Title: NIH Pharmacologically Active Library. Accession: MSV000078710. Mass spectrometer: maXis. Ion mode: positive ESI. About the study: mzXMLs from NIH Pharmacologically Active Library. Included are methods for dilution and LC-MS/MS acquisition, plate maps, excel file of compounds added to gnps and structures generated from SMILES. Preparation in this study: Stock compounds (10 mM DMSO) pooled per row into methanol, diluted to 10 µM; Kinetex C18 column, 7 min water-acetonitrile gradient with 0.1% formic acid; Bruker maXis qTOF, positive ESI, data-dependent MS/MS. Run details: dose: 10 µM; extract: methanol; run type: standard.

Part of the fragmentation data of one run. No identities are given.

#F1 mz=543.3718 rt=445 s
# m/z, Intensity
109.0998, 34
162.9415, 41
168.9922, 32
180.9461, 30
182.9423, 29
195.0300, 36
218.9770, 43
220.9746, 39
222.9712, 36
244.8863, 30
245.0129, 44
275.0324, 30
329.1000, 37
331.0972, 30
340.9882, 33
401.1380, 43
403.1369, 34
500.3506, 30
540.4227, 100
541.3924, 35
541.4269, 39
543.3679, 30

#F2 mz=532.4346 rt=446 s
# m/z, Intensity
104.9999, 99
116.0274, 31
133.0287, 48
137.1300, 30
142.9592, 34
143.0155, 100
151.1429, 31
163.1469, 46
179.1350, 27
189.0904, 27
247.2465, 29
282.0411, 25
284.1878, 26
328.1088, 26
329.1994, 28
348.1778, 25
390.9840, 25
441.3160, 24
448.2715, 26
529.3715, 71
529.4418, 24
530.3774, 41

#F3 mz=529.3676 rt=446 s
# m/z, Intensity
104.9992, 66
115.0169, 24
117.9390, 22
123.1174, 22
131.0937, 21
133.0585, 21
143.0155, 74
190.9709, 22
194.1581, 23
199.1092, 22
215.1824, 19
243.1451, 22
259.1635, 20
301.2878, 19
342.1100, 22
345.1280, 22
356.1971, 20
476.2201, 21
524.3341, 23
525.3510, 23
527.4258, 20
529.3705, 100

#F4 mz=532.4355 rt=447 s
# m/z, Intensity
104.9997, 13
123.0138, 14
143.0155, 100
144.0203, 13
145.0109, 15
147.1109, 16
162.0304, 15
171.0815, 18
216.9853, 14
235.9892, 14
260.1035, 15
279.1741, 13
341.1833, 13
411.1559, 15
430.2232, 14
457.2459, 13
489.2826, 14
516.4480, 14
520.2726, 14
529.3710, 25
530.3724, 29
530.7529, 16

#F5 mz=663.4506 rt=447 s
# m/z, Intensity
139.1020, 15
218.9772, 13
289.1131, 14
345.1613, 39
346.1702, 15
383.1406, 21
385.1792, 18
401.2288, 18
439.2015, 25
451.9921, 16
495.2634, 78
496.2664, 23
551.3262, 100
551.3879, 14
552.3302, 54
553.3278, 18
559.1298, 13
607.3840, 53
608.3919, 29
651.5563, 15
659.8484, 14
663.4427, 74

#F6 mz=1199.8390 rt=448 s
# m/z, Intensity
172.8171, 2
218.7799, 3
314.1216, 2
352.8920, 2
362.7901, 3
369.1970, 2
425.6694, 2
443.4053, 3
505.1036, 2
523.6694, 2
537.3929, 100
538.3953, 38
538.5117, 3
539.3906, 15
540.3880, 3
552.3264, 2
664.4425, 2
685.4319, 12
686.4220, 9
687.4437, 4
1183.8698, 3
1197.7892, 3

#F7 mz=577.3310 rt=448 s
# m/z, Intensity
78.9015, 23
123.1109, 19
134.0086, 27
168.9388, 26
170.9345, 33
177.1640, 22
182.9459, 21
193.1888, 22
205.7555, 20
221.0171, 19
240.9570, 100
241.9676, 23
242.9553, 97
313.2333, 23
408.9070, 21
409.1425, 31
411.1465, 42
471.3510, 23
552.0364, 22
574.3886, 31
575.4177, 29
575.4493, 32

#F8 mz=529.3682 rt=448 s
# m/z, Intensity
95.0946, 29
105.0001, 100
133.0311, 70
134.0616, 30
143.0150, 93
149.1335, 32
179.0446, 30
187.1071, 26
195.1413, 28
229.1508, 26
229.1719, 31
239.1767, 26
252.1278, 32
273.1182, 28
283.2695, 26
308.2058, 28
334.2230, 34
485.3678, 27
493.3481, 30
526.3784, 28
527.4172, 42
529.3616, 71

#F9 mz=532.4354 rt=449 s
# m/z, Intensity
65.9011, 22
104.9989, 85
105.0183, 22
111.1153, 25
115.0179, 59
133.0266, 22
139.0551, 25
143.0150, 100
159.0170, 24
163.1502, 23
239.2414, 25
334.7991, 21
339.2230, 24
361.1203, 22
368.0712, 20
368.2049, 22
368.8468, 26
409.0762, 23
418.2571, 26
529.3773, 56
530.3632, 24
530.4442, 22

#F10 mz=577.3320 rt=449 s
# m/z, Intensity
108.9129, 29
133.1000, 27
150.9474, 30
163.9591, 29
168.9377, 43
196.9472, 28
222.8228, 23
222.9528, 24
240.9571, 100
240.9983, 24
242.9557, 58
309.7102, 28
323.7004, 32
409.1467, 56
411.1301, 24
412.1302, 26
491.5395, 38
533.4711, 26
540.4214, 23
575.2221, 25
575.3806, 45
577.3267, 62

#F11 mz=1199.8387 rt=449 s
# m/z, Intensity
122.1214, 2
230.9955, 2
259.1735, 3
261.0417, 2
341.7976, 2
406.6523, 2
423.0987, 2
467.4658, 2
484.5351, 2
536.3850, 2
537.3914, 100
538.2766, 2
538.3950, 37
539.3972, 19
540.3858, 4
586.0417, 2
683.4205, 2
685.4338, 11
685.5260, 3
686.4333, 8
687.4410, 2
1197.7531, 4

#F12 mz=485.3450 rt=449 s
# m/z, Intensity
96.9024, 9
99.0201, 13
107.0844, 10
123.1220, 13
137.1325, 10
156.0890, 9
159.1199, 10
185.1412, 13
189.1655, 9
192.1336, 8
192.1860, 15
217.1990, 11
226.0072, 10
233.1391, 12
332.1885, 9
353.2586, 11
382.1135, 9
385.2440, 10
482.4869, 11
483.3721, 11
483.4273, 13
485.3521, 100

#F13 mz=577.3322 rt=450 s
# m/z, Intensity
133.1069, 34
140.9508, 32
143.0189, 30
152.9617, 25
168.9354, 52
185.1032, 27
186.9465, 29
188.1458, 34
193.1584, 25
204.1427, 28
222.9478, 38
229.1628, 30
236.1757, 35
240.9577, 100
242.9543, 83
331.1010, 26
409.1456, 87
410.1395, 31
412.1342, 71
574.6158, 28
574.8973, 31
575.3605, 33

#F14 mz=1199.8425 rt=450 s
# m/z, Intensity
219.1783, 2
263.7368, 2
284.0471, 2
320.0474, 2
348.0444, 2
433.4700, 2
526.3326, 2
536.7003, 2
537.3929, 100
538.0092, 2
538.3948, 38
539.3909, 10
539.4684, 2
540.3193, 2
565.2126, 2
685.4313, 12
686.4412, 4
687.4318, 4
689.2536, 2
690.2690, 2
691.2510, 2
1197.7396, 4

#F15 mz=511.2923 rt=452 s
# m/z, Intensity
104.9993, 23
115.0233, 14
118.1121, 13
133.0323, 16
133.1000, 15
143.0154, 100
151.1471, 14
159.0822, 15
161.0297, 27
163.1420, 14
164.1094, 14
193.1197, 18
197.1092, 13
226.1627, 13
237.8058, 14
275.1112, 45
316.2063, 16
329.1049, 14
474.2896, 15
481.2939, 16
509.4070, 13
511.2883, 82

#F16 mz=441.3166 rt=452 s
# m/z, Intensity
104.9082, 38
106.0714, 37
133.1069, 43
134.9410, 37
135.0867, 51
149.1277, 47
177.1587, 40
201.1112, 37
211.1304, 33
212.1452, 46
260.0970, 40
267.1938, 37
289.0571, 37
294.1894, 37
324.9764, 34
351.2003, 35
352.1895, 43
399.2728, 32
438.3611, 43
438.4111, 32
439.3409, 40
441.3180, 100

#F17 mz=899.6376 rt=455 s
# m/z, Intensity
107.0514, 17
148.0853, 9
194.9550, 9
220.1804, 9
252.8784, 9
275.1744, 11
284.8090, 9
325.8811, 9
362.7975, 10
363.1805, 13
374.6912, 9
385.2253, 13
406.2227, 9
426.3059, 9
440.3091, 9
519.2831, 9
537.3910, 100
537.4776, 11
538.3952, 28
539.4000, 11
564.3232, 10
620.2891, 9

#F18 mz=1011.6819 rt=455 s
# m/z, Intensity
221.1857, 4
313.1768, 4
313.2965, 5
313.6666, 4
449.3174, 5
469.5635, 5
481.2544, 4
495.2648, 13
495.3229, 4
495.8730, 4
496.3696, 4
497.2774, 21
498.3626, 4
499.2686, 4
519.2629, 13
537.3939, 100
537.5707, 5
538.3937, 39
539.3976, 13
540.3881, 6
541.4023, 4
551.4628, 4

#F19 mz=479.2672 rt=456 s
# m/z, Intensity
120.0909, 3
145.1044, 3
177.0713, 4
191.9432, 3
233.0388, 4
233.1300, 4
234.0456, 3
251.0439, 10
252.0496, 14
253.0555, 6
271.2203, 3
290.1682, 3
305.0725, 4
307.1130, 4
308.1112, 8
328.2353, 3
347.1696, 4
394.4080, 4
412.3635, 3
415.3761, 4
476.3393, 3
479.2664, 100

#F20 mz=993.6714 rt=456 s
# m/z, Intensity
143.0187, 3
245.7531, 2
251.0449, 3
302.6716, 3
307.1077, 7
333.8738, 3
363.1685, 13
364.1772, 7
419.2284, 5
421.2282, 3
475.2972, 3
477.1548, 3
479.2674, 69
480.2724, 17
481.2836, 5
483.3801, 3
506.7915, 2
519.2650, 11
520.2730, 4
537.3923, 100
538.3936, 29
539.3922, 7

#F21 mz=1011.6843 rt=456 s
# m/z, Intensity
127.1496, 4
195.0635, 6
197.9736, 4
241.1879, 4
259.1734, 5
364.2512, 4
441.2154, 4
441.4963, 5
471.4461, 4
497.2678, 4
497.3018, 7
497.4148, 4
500.4178, 4
519.2632, 6
537.3932, 100
538.4001, 35
538.4948, 5
539.3934, 11
556.4222, 4
568.4635, 4
584.3324, 4
766.5156, 4

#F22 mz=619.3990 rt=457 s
# m/z, Intensity
51.9516, 5
87.1007, 5
130.0632, 20
161.1060, 100
162.1116, 25
168.9346, 8
170.9407, 8
234.1014, 5
239.1429, 5
240.9589, 35
242.9566, 23
252.1278, 5
409.1428, 15
411.1449, 10
412.1441, 7
465.0375, 5
497.2729, 9
577.3282, 14
578.3505, 8
579.3342, 12
617.4589, 22
617.5159, 5

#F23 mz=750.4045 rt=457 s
# m/z, Intensity
156.0716, 10
217.0992, 11
219.1186, 11
219.1775, 11
240.9654, 10
269.0972, 17
274.2182, 11
331.1482, 12
371.2358, 10
441.2977, 15
487.1717, 18
541.1155, 11
653.2999, 12
693.3450, 47
694.3528, 14
695.3326, 11
696.3242, 12
709.2068, 11
709.3763, 100
710.3826, 60
711.3805, 61
712.3823, 28

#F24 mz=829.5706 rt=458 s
# m/z, Intensity
186.1201, 20
243.1406, 19
320.1436, 19
436.7458, 20
443.2964, 21
480.5433, 20
519.2620, 29
537.4090, 25
538.3945, 22
688.4208, 21
689.0024, 25
716.4363, 24
717.4380, 34
727.4943, 20
729.4725, 24
754.4966, 38
755.4901, 66
756.5063, 100
757.5174, 29
812.5521, 28
827.8710, 20
827.9911, 22

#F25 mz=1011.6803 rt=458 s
# m/z, Intensity
111.8466, 9
180.1462, 7
184.8813, 6
201.7751, 6
299.2016, 9
331.2061, 7
438.7571, 7
441.2023, 13
446.8025, 6
495.2618, 14
497.2811, 13
498.2969, 7
499.4588, 6
519.2584, 21
519.3107, 9
520.3044, 7
537.3918, 100
538.3961, 62
539.3852, 15
539.3912, 16
540.3965, 9
542.4174, 8

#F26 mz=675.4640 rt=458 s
# m/z, Intensity
129.9818, 22
163.1064, 20
178.9461, 17
186.8893, 17
199.1150, 20
230.1311, 23
282.1150, 24
349.1333, 18
398.1680, 22
421.0949, 18
426.5199, 17
478.1248, 17
491.2394, 22
495.5189, 19
519.2687, 18
520.2641, 25
525.3423, 18
537.3990, 24
538.3907, 18
539.3872, 26
673.4719, 20
675.4690, 100

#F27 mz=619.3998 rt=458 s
# m/z, Intensity
118.0644, 4
130.0643, 20
131.0665, 8
145.0828, 3
161.1070, 100
162.1096, 12
163.1144, 5
168.9343, 6
222.9461, 4
240.9574, 20
241.9599, 5
242.9551, 15
284.9267, 3
409.1530, 6
411.1412, 4
516.2490, 3
538.0317, 3
577.3434, 8
578.3372, 4
579.3375, 5
580.3516, 5
617.4719, 9

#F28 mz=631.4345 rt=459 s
# m/z, Intensity
105.0714, 11
108.0836, 9
156.1760, 9
157.0827, 9
225.0572, 9
227.0262, 8
242.0355, 9
267.0051, 9
287.0034, 8
334.0083, 12
356.0623, 9
468.8222, 9
479.4575, 8
497.3035, 8
498.2716, 10
519.2970, 10
538.8908, 8
551.7418, 9
592.4498, 8
628.9097, 8
629.9135, 9
631.4362, 100

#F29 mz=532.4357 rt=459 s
# m/z, Intensity
107.0700, 23
107.0885, 22
115.0239, 24
132.9600, 28
143.0141, 50
144.0203, 26
189.1737, 28
190.1523, 23
251.0430, 100
269.0678, 24
318.7917, 23
331.1771, 26
362.1460, 25
363.1678, 42
419.2427, 31
437.2617, 23
495.3372, 23
529.4036, 40
529.4652, 23
530.2441, 23
530.4258, 29
530.6292, 23

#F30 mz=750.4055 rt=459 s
# m/z, Intensity
163.1445, 7
165.9299, 8
331.1211, 7
443.2042, 7
457.2331, 8
485.2538, 8
652.5982, 7
653.3138, 9
655.3301, 8
656.3130, 7
670.7370, 7
693.3447, 13
694.3454, 11
695.3409, 15
696.3484, 8
709.3798, 100
710.3782, 39
711.3736, 52
711.5037, 9
712.3885, 19
713.3666, 7
746.5886, 9

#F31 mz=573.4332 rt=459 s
# m/z, Intensity
115.0242, 15
121.0044, 17
143.0173, 14
159.1249, 16
168.9379, 16
237.1249, 13
240.9601, 25
272.0568, 16
291.3118, 12
295.1495, 16
300.1491, 13
307.2108, 13
409.1540, 13
441.3248, 16
498.7717, 13
534.3862, 13
537.1965, 13
570.1968, 13
570.3774, 12
571.4664, 13
571.8995, 13
573.4282, 100

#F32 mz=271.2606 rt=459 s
# m/z, Intensity
98.9607, 46
100.1184, 48
132.9714, 49
156.0840, 41
170.0781, 39
171.0972, 48
183.1021, 44
184.1091, 100
185.1086, 72
198.1276, 96
198.1528, 51
199.1347, 58
212.1018, 33
213.0710, 48
226.1628, 39
244.1333, 41
247.9170, 39
257.1619, 35
258.1842, 35
259.1285, 35
269.1200, 32
269.1984, 69

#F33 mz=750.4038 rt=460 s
# m/z, Intensity
199.9668, 8
229.1597, 9
244.2389, 9
315.0534, 12
316.1319, 10
410.9136, 8
425.5214, 8
441.4124, 9
537.4222, 8
611.3198, 9
621.3901, 8
693.3436, 20
694.3184, 14
695.3461, 11
696.3616, 8
709.3765, 100
710.3826, 50
711.3752, 42
711.4875, 8
712.3723, 24
713.3809, 16
746.8004, 8

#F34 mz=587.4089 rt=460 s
# m/z, Intensity
109.0728, 21
143.0164, 14
219.1008, 20
219.1701, 16
295.7754, 17
321.1092, 15
345.1873, 22
353.2958, 16
365.1062, 14
430.2849, 15
461.3106, 14
467.2159, 15
481.3462, 15
519.2539, 53
526.3325, 14
529.4055, 16
541.3421, 15
543.4063, 15
547.3929, 18
584.4789, 14
585.5018, 29
587.4058, 100

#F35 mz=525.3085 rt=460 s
# m/z, Intensity
76.0148, 36
103.0531, 26
110.1063, 27
184.8866, 31
193.1251, 27
229.1500, 81
231.1193, 40
270.1265, 27
275.1117, 78
293.0502, 32
354.2579, 32
361.2676, 32
404.3275, 29
477.1676, 28
481.2896, 33
482.2942, 37
482.3665, 27
485.3807, 47
508.4729, 32
522.5493, 32
523.4258, 27
525.3118, 100

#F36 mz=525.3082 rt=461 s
# m/z, Intensity
119.0904, 23
128.0511, 20
163.1470, 19
184.8785, 17
212.1394, 17
229.1492, 39
251.9382, 17
275.1172, 100
276.1162, 56
290.2088, 20
301.9379, 17
396.2203, 17
433.2214, 17
440.1715, 20
444.0300, 25
481.2803, 20
499.2785, 21
522.3175, 20
522.8908, 17
523.2917, 22
523.4123, 20
525.3101, 60

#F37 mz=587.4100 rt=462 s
# m/z, Intensity
57.9394, 14
130.0839, 11
180.1462, 10
186.9056, 9
218.1680, 13
219.2128, 10
345.8386, 10
359.2165, 15
421.1860, 10
437.7903, 12
490.2648, 10
519.2762, 28
520.2433, 15
524.3801, 10
525.3049, 11
537.5193, 12
549.3881, 11
552.4620, 11
566.7705, 14
585.5020, 12
585.5483, 12
587.4119, 100

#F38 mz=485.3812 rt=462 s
# m/z, Intensity
107.0473, 21
130.9343, 31
163.1547, 27
173.1443, 27
185.1330, 24
199.1487, 30
233.1816, 22
247.0152, 22
247.2092, 27
263.1877, 23
287.1619, 24
305.0308, 23
330.2179, 20
354.1606, 21
358.3343, 21
371.1552, 29
403.2038, 21
420.2417, 27
447.3116, 21
452.4450, 22
483.3618, 42
485.3794, 100

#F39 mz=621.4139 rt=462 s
# m/z, Intensity
101.0626, 21
122.0971, 25
130.0658, 42
132.0824, 21
144.0777, 22
161.1043, 40
163.1140, 23
168.9457, 24
170.9340, 28
191.8274, 29
240.9574, 49
242.9544, 25
255.0755, 22
275.1173, 22
416.0212, 21
477.2243, 33
577.3358, 40
578.3959, 26
579.3258, 35
618.4402, 34
619.4686, 32
621.4220, 100

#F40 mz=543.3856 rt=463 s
# m/z, Intensity
108.0815, 7
121.1007, 6
123.1219, 7
125.0375, 7
147.1180, 8
163.1483, 8
164.9314, 8
174.1278, 7
187.1533, 7
197.1091, 9
218.9771, 6
241.1136, 6
255.1454, 6
385.1540, 9
423.7619, 6
446.2849, 7
505.3428, 10
539.3897, 6
540.3424, 8
540.4172, 7
541.4343, 6
543.3839, 100

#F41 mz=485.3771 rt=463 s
# m/z, Intensity
111.0188, 90
159.1152, 59
185.8567, 67
186.9682, 74
205.1421, 70
221.2153, 100
233.1633, 67
258.9362, 66
289.3008, 70
292.1514, 66
327.1327, 64
327.3019, 70
359.2881, 67
372.3525, 66
407.2022, 85
438.3443, 85
445.2470, 90
454.3605, 80
465.4323, 62
483.3646, 92
483.4114, 93
483.8253, 75

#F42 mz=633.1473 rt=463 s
# m/z, Intensity
107.0864, 24
151.0378, 26
171.0971, 23
185.1302, 28
203.1542, 26
208.0314, 22
210.0342, 21
220.1745, 24
230.0404, 25
240.1626, 22
244.2700, 25
282.0380, 24
285.0052, 45
299.0948, 22
316.1815, 24
317.1448, 23
467.2934, 23
479.2787, 22
538.9137, 23
631.3809, 24
631.4468, 45
633.1498, 100

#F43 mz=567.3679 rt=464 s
# m/z, Intensity
119.0853, 33
157.1041, 53
158.9651, 67
160.0980, 39
219.1715, 33
224.0693, 36
236.1237, 35
300.8459, 45
306.2109, 34
307.2099, 35
308.1358, 34
311.2917, 35
363.2688, 64
369.2289, 34
461.1867, 36
512.2499, 62
523.2861, 33
527.4041, 33
558.8190, 33
564.3724, 53
565.4487, 64
567.3694, 100

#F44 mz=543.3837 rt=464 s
# m/z, Intensity
51.0360, 24
117.0889, 30
120.9758, 36
129.9862, 32
204.1794, 28
217.0227, 28
236.9806, 36
301.2773, 28
323.2310, 32
384.2050, 29
400.3110, 26
431.2554, 27
499.4113, 26
501.4105, 31
505.3356, 31
521.3076, 25
539.3199, 29
540.4437, 26
540.4899, 28
541.4019, 27
541.8651, 36
543.3860, 100

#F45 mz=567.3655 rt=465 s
# m/z, Intensity
55.9657, 30
111.1130, 30
115.0561, 30
128.0600, 29
158.9604, 28
203.1370, 41
219.1743, 60
227.2127, 31
231.1703, 34
234.1048, 61
236.1153, 30
307.1982, 41
309.1216, 30
353.8719, 27
363.2611, 78
364.2647, 38
365.2823, 37
549.3687, 42
564.3734, 38
565.3806, 38
565.4447, 31
567.3655, 100

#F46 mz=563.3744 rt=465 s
# m/z, Intensity
119.0852, 19
138.1387, 16
229.1083, 21
271.9153, 19
279.1638, 23
360.8740, 30
371.2660, 29
379.1733, 21
399.1689, 20
447.3531, 28
498.3844, 17
519.3553, 24
521.3851, 29
523.3972, 19
524.4004, 17
525.3979, 18
549.3791, 18
559.4727, 21
561.3626, 20
561.4244, 31
561.4932, 17
563.3728, 100

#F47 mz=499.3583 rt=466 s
# m/z, Intensity
121.1006, 11
152.0717, 8
158.9576, 9
165.1640, 11
197.9762, 11
203.0690, 8
207.1652, 10
216.1703, 9
226.9534, 9
248.1016, 9
255.2119, 9
263.1519, 9
265.1672, 8
337.2313, 8
369.3013, 8
441.2162, 12
454.3389, 8
497.2755, 19
497.3120, 16
497.3772, 19
497.4170, 19
499.3604, 100

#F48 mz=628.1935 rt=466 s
# m/z, Intensity
147.0600, 35
149.0432, 29
207.0305, 65
223.0637, 60
225.0373, 100
265.0117, 25
266.9988, 53
268.0117, 26
281.0520, 75
285.0099, 67
287.0185, 26
299.0607, 87
300.0573, 29
330.0801, 25
342.0190, 29
355.0702, 100
356.0662, 43
359.0239, 24
359.0539, 34
360.0292, 43
361.0366, 24
371.0915, 26

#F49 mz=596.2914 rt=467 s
# m/z, Intensity
115.0754, 4
119.0853, 4
158.9768, 5
201.1648, 5
251.1490, 4
283.1756, 4
283.2575, 5
292.3624, 4
297.1257, 4
341.3524, 5
367.7695, 4
411.2285, 4
415.3192, 4
426.4211, 4
441.2098, 7
442.1279, 5
490.9261, 4
497.2792, 9
498.2773, 8
530.6474, 4
594.1350, 4
596.2894, 100

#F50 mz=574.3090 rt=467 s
# m/z, Intensity
116.0163, 100
117.0212, 20
161.1272, 14
203.1096, 15
242.9887, 19
259.1657, 18
260.1740, 14
305.0842, 25
347.1872, 15
361.1409, 23
375.0822, 24
417.1992, 21
431.1397, 14
432.1698, 15
445.1995, 29
446.1923, 15
487.2001, 25
530.3229, 16
531.3212, 14
533.4203, 16
537.3079, 33
543.2773, 18

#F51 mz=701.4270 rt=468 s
# m/z, Intensity
102.8997, 24
136.9088, 23
158.0871, 44
164.1451, 31
177.1030, 24
184.8920, 28
186.9737, 35
202.1739, 28
215.1125, 24
242.8474, 28
250.2509, 30
261.1220, 25
313.3037, 23
364.0270, 23
638.3989, 23
645.3560, 58
646.3660, 30
697.7933, 30
697.8932, 24
699.3986, 31
699.4380, 47
701.4210, 100

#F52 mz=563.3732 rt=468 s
# m/z, Intensity
109.0999, 35
136.0554, 25
163.1140, 20
184.1098, 27
197.0756, 23
209.8237, 24
210.8889, 29
215.8634, 24
242.1253, 32
247.2436, 25
282.1951, 27
334.1720, 24
357.1409, 25
422.2433, 22
435.0004, 26
462.1576, 21
521.3851, 24
523.3870, 42
532.3589, 27
560.4435, 25
561.3894, 56
563.3771, 100

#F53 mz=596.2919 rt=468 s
# m/z, Intensity
90.9750, 5
102.0173, 5
109.0666, 5
119.9884, 5
122.0950, 5
127.0306, 6
170.9930, 6
201.1677, 6
230.1582, 5
237.1372, 6
257.2353, 7
303.1462, 5
317.0705, 5
327.1364, 5
380.2482, 6
497.2742, 9
499.2860, 5
546.4390, 5
555.6760, 7
593.3524, 9
594.4816, 6
596.2892, 100

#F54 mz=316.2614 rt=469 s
# m/z, Intensity
105.0690, 24
123.0800, 12
126.0204, 13
135.0821, 13
186.1255, 14
197.0818, 14
198.0156, 17
215.0515, 12
230.1506, 17
231.0559, 13
231.1597, 22
232.1601, 13
239.1829, 13
248.1866, 12
260.0592, 17
262.0473, 17
270.0252, 11
286.2067, 11
300.2311, 61
301.2306, 16
314.2451, 12
316.2641, 100

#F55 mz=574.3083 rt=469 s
# m/z, Intensity
116.0146, 37
121.0964, 41
133.1023, 45
147.1133, 33
149.1360, 33
168.1757, 38
242.9880, 77
251.0450, 35
286.1914, 39
291.0707, 67
347.1373, 62
347.1786, 34
389.1251, 64
442.1573, 34
445.2029, 80
459.2653, 50
475.3436, 34
475.7255, 45
505.3632, 34
537.2604, 51
537.3072, 100
571.3714, 77

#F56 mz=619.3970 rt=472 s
# m/z, Intensity
122.0906, 32
130.0654, 32
131.0669, 33
133.1046, 28
144.0719, 43
161.1060, 100
162.1090, 28
240.9539, 30
259.1639, 28
357.1524, 38
379.3329, 28
399.9494, 28
409.1424, 28
438.7531, 33
469.2707, 29
504.4331, 28
534.9340, 29
537.3997, 28
563.3076, 28
577.3338, 66
617.4229, 58
617.4596, 68

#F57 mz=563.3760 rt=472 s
# m/z, Intensity
121.0898, 23
125.1288, 24
137.1325, 23
151.0780, 25
169.1062, 27
204.0603, 23
206.1612, 30
210.1815, 23
221.1888, 27
264.1347, 31
287.2227, 22
322.2268, 24
341.2349, 24
343.2895, 23
444.3532, 25
447.2234, 23
503.3296, 25
524.3986, 24
560.3618, 25
561.3793, 65
561.4285, 37
563.3732, 100

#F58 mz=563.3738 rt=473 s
# m/z, Intensity
117.0890, 14
123.1021, 14
158.9693, 15
172.1166, 12
203.1827, 13
207.8793, 17
216.0330, 13
241.8467, 12
251.1869, 13
315.2303, 13
329.2457, 13
365.1748, 12
373.2019, 13
387.3995, 14
389.3646, 13
443.3634, 13
476.4333, 14
505.3497, 15
511.1380, 14
523.4508, 17
561.3958, 40
563.3760, 100

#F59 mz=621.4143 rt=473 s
# m/z, Intensity
107.0700, 25
118.0624, 29
134.1030, 24
161.1077, 68
171.0972, 30
178.9274, 21
179.0020, 25
184.8786, 21
203.1089, 27
227.0916, 28
251.1490, 25
316.2559, 21
365.4373, 22
392.2211, 33
473.1850, 23
508.4731, 23
568.7814, 26
579.3441, 27
619.1530, 23
619.4042, 50
619.8929, 26
621.4186, 100

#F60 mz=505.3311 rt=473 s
# m/z, Intensity
122.1060, 32
123.1176, 38
133.0977, 31
151.0672, 40
167.9924, 32
179.1005, 32
191.1719, 30
213.0362, 35
215.1855, 29
219.1068, 32
291.6822, 34
331.3220, 33
346.1533, 30
357.2087, 31
386.1508, 42
413.4312, 30
437.2034, 35
471.3467, 38
503.2401, 31
503.3124, 35
503.4124, 50
505.3371, 100
